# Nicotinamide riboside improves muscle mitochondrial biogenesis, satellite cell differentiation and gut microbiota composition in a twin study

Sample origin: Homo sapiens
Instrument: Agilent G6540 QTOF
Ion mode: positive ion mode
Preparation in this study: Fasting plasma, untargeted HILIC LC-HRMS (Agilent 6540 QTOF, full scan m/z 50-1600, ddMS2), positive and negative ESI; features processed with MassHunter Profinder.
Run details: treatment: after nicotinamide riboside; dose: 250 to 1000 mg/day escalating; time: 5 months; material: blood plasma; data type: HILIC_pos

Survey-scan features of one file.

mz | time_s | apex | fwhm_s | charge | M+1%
394.165 | 333 | 4.9e2 | 20 | - | -
378.324 | 333 | 4.5e2 | 5 | - | -
222.112 | 334 | 9.0e2 | 9 | - | -
559.518 | 334 | 5.2e2 | 21 | - | -
235.132 | 334 | 3.9e2 | 4 | - | -
138.057 | 334 | 6.9e2 | 13 | - | -
250.179 | 334 | 5.8e2 | 6 | - | -
572.236 | 334 | 5.2e2 | 7 | - | -
185.959 | 334 | 4.1e2 | 4 | - | -
316.321 | 334 | 3.9e2 | 13 | - | -
148.004 | 335 | 1.8e3 | 4 | - | -
714.009 | 335 | 7.9e2 | 3 | - | -
861.005 | 335 | 7.5e2 | 3 | - | -
143.081 | 335 | 6.7e2 | 3 | - | -
114.061 | 335 | 5.2e2 | 4 | - | -
670.274 | 335 | 4.7e2 | 5 | - | -
432.120 | 335 | 3.8e2 | 8 | - | -
670.045 | 335 | 2.0e3 | 2 | - | -
545.031 | 335 | 1.7e3 | 3 | - | -
525.045 | 335 | 1.5e3 | 2 | - | -
839.023 | 335 | 1.2e3 | 3 | - | -
692.028 | 335 | 1.2e3 | 3 | 1 | 44
608.312 | 335 | 1.2e3 | 2 | - | -
143.048 | 335 | 1.1e3 | 4 | - | -
209.139 | 335 | 7.9e2 | 6 | - | -
819.038 | 335 | 7.7e2 | 2 | - | -
273.018 | 335 | 6.6e2 | 3 | - | -
196.128 | 335 | 4.6e2 | 4 | - | -
425.366 | 335 | 4.1e2 | 18 | - | -
278.125 | 336 | 2.2e3 | 2 | - | -
105.954 | 336 | 1.3e3 | 28 | - | -
227.174 | 336 | 9.4e2 | 11 | - | -
400.031 | 336 | 8.8e2 | 2 | - | -
841.022 | 336 | 6.4e2 | 2 | - | -
203.103 | 336 | 5.7e2 | 4 | - | -
58.065 | 336 | 4.8e2 | 5 | - | -
295.000 | 337 | 1.8e3 | 4 | - | -
588.993 | 337 | 9.1e2 | 3 | - | -
416.212 | 337 | 6.8e2 | 2 | - | -
882.988 | 337 | 6.7e2 | 3 | - | -
